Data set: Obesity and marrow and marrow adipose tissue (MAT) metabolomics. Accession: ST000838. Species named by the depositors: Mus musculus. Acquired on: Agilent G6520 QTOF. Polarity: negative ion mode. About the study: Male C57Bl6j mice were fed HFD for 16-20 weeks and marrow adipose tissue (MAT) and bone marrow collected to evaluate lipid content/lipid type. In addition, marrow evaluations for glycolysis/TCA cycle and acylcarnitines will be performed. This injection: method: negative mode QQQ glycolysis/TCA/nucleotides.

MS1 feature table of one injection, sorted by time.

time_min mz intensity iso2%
20.29 309.104 1.3e3 -
20.29 360.149 1.0e3 -
20.31 502.272 1.7e3 -
20.31 471.264 1.5e3 -
20.31 194.913 1.4e3 -
20.31 445.253 1.3e3 -
20.31 450.316 1.1e3 -
20.31 276.934 1.1e3 -
20.31 581.360 1.1e3 -
20.34 260.923 1.2e3 -
20.34 420.235 8.6e2 -
20.38 476.339 1.1e3 -
20.38 397.870 9.7e2 -
20.38 558.328 8.3e2 -
20.39 544.312 1.0e3 -
20.41 545.292 1.1e3 -
20.41 364.243 1.0e3 -
20.41 331.925 9.9e2 -
20.41 270.942 7.7e2 -
20.44 338.973 8.3e2 -
20.44 431.188 8.0e2 -
20.46 543.299 9.4e2 -
20.48 519.284 1.2e3 -
20.48 435.291 1.2e3 -
20.48 431.179 9.8e2 -
20.48 459.311 9.4e2 -
20.48 528.298 8.8e2 -
20.48 683.347 8.5e2 -
20.49 637.343 1.2e3 -
20.49 214.919 7.5e2 -
20.51 288.072 1.1e3 -
20.51 544.303 1.0e3 -
20.51 377.091 7.6e2 -
20.51 432.268 7.5e2 -
20.53 475.279 1.3e3 -
20.53 729.362 8.0e2 -
20.54 617.351 9.0e2 -
20.56 212.932 1.4e3 -
20.56 195.037 1.1e3 -
20.56 765.346 8.4e2 -
20.56 518.295 8.2e2 -
20.56 332.141 8.1e2 -
20.59 365.893 1.3e3 -
20.62 506.304 1.5e3 -
20.62 289.100 9.3e2 -
20.64 180.993 1.2e3 -
20.64 545.304 1.1e3 -
20.64 500.276 9.8e2 -
20.64 664.342 9.6e2 -
20.64 544.312 9.2e2 -
20.64 753.386 7.5e2 -
20.66 532.319 1.6e3 -
20.66 460.239 1.4e3 -
20.66 195.035 8.3e2 -
20.66 465.272 8.1e2 -
20.67 663.352 1.5e3 -
20.67 474.261 1.4e3 -
20.67 261.060 1.0e3 -
20.67 419.278 9.4e2 -
20.67 421.224 7.5e2 -
20.71 250.983 1.6e3 -
20.71 360.149 1.1e3 -
20.71 674.352 7.8e2 -
20.72 341.035 1.2e3 -
20.72 214.918 9.1e2 -
20.72 332.136 8.2e2 -
20.72 346.097 7.7e2 -
20.74 445.239 1.2e3 -
20.74 528.292 9.5e2 -
20.74 544.303 8.4e2 -
20.76 253.019 1.2e3 -
20.76 358.161 9.5e2 -
20.76 221.844 7.5e2 -
20.77 194.909 1.3e3 -
20.77 431.186 1.0e3 -
20.77 543.297 1.0e3 -
20.77 415.183 8.9e2 -
20.79 673.347 1.5e3 -
20.79 398.868 7.9e2 -
20.81 249.116 1.0e3 -
20.81 440.877 1.0e3 -
20.81 288.070 1.0e3 -
20.82 326.026 1.4e3 -
20.82 276.054 1.2e3 -
20.82 403.192 7.6e2 -
20.84 477.272 1.5e3 -
20.84 119.019 1.4e3 -
20.84 431.182 8.8e2 -
20.86 275.223 1.5e3 -
20.86 519.282 9.4e2 -
20.86 230.989 9.1e2 -
20.86 288.073 9.0e2 -
20.86 209.063 8.2e2 -
20.87 348.886 9.6e2 -
20.89 331.111 1.5e3 -
20.89 516.293 1.3e3 -
20.89 511.285 7.9e2 -
20.91 419.218 1.4e3 -
20.91 500.270 1.0e3 -
20.91 331.925 9.9e2 -
20.91 545.294 9.1e2 -
20.91 395.871 8.4e2 -
20.91 368.889 7.9e2 -
20.92 372.140 9.7e2 -
20.94 180.992 1.4e3 -
20.94 475.283 1.3e3 -
20.94 681.356 8.7e2 -
20.94 417.191 7.9e2 -
20.94 330.089 7.5e2 -
20.96 250.986 1.3e3 -
20.96 664.344 9.2e2 -
20.97 474.265 1.6e3 -
20.97 338.972 8.0e2 -
20.99 460.239 1.4e3 -
20.99 442.871 1.1e3 -
20.99 253.017 1.0e3 -
20.99 459.311 9.1e2 -
20.99 364.240 8.5e2 -
20.99 533.317 7.8e2 -
20.99 221.846 7.6e2 -
21.01 447.272 1.4e3 -
21.01 516.288 1.3e3 -
21.01 230.987 9.3e2 -
21.01 451.317 9.2e2 -
21.02 168.992 1.2e3 -
21.02 309.105 1.1e3 -
21.02 528.298 9.2e2 -
21.02 332.142 9.0e2 -
21.04 188.984 1.4e3 -
21.04 119.018 1.2e3 -
21.04 661.377 1.1e3 -
21.04 423.278 8.3e2 -
21.06 331.108 1.7e3 -
21.06 238.981 1.5e3 -
21.06 276.936 1.4e3 -
21.06 390.129 9.2e2 -
21.06 432.271 8.7e2 -
21.06 195.036 7.7e2 -
21.06 208.074 7.6e2 -
21.07 360.144 8.3e2 -
21.07 329.932 8.2e2 -
21.09 476.335 1.1e3 -
21.09 500.266 9.1e2 -
21.09 458.229 8.9e2 -
21.11 209.066 1.0e3 -
21.11 458.223 8.0e2 -
21.12 528.293 8.3e2 -
21.14 389.125 1.4e3 -
21.14 164.840 9.7e2 -
21.16 338.901 1.4e3 -
21.16 352.863 8.9e2 -
21.17 284.271 1.1e3 -
21.17 419.278 1.0e3 -
21.17 672.343 9.2e2 -
21.17 432.263 8.2e2 -
21.19 545.295 9.7e2 -
21.19 431.181 9.5e2 -
21.19 235.924 8.0e2 -
21.19 174.061 8.0e2 -
21.20 248.048 1.4e3 -
21.20 506.301 1.3e3 -
21.20 471.261 1.1e3 -
21.20 317.102 1.1e3 -
21.20 527.287 1.0e3 -
21.20 681.366 8.9e2 -
21.20 380.909 7.8e2 -
21.22 253.023 1.3e3 -
21.22 565.278 1.1e3 -
21.22 617.349 9.0e2 -
21.24 238.981 1.2e3 -
21.24 291.101 8.6e2 -
21.24 403.189 7.6e2 -
21.25 375.188 7.6e2 -
21.27 420.230 9.8e2 -
21.27 465.266 7.9e2 -
21.29 445.244 1.3e3 -
21.29 475.276 1.2e3 -
21.29 390.134 1.1e3 -
21.30 230.989 9.7e2 -
21.30 275.106 7.7e2 -
21.32 164.838 1.1e3 -
21.32 371.874 7.6e2 -
21.34 544.307 1.0e3 -
21.34 398.867 8.6e2 -
21.35 365.894 1.3e3 -
21.35 416.270 8.7e2 -
21.35 367.074 8.0e2 -
21.37 637.344 1.4e3 -
21.37 499.286 1.3e3 -
21.37 729.363 9.1e2 -
21.37 404.991 8.3e2 -
21.37 177.043 8.2e2 -
21.37 375.182 8.1e2 -
21.37 528.300 7.9e2 -
21.39 459.312 9.7e2 -
21.39 372.139 8.1e2 -
21.39 403.558 7.6e2 -
21.40 808.118 1.2e3 -
21.40 435.294 1.0e3 -
21.40 329.927 7.7e2 -
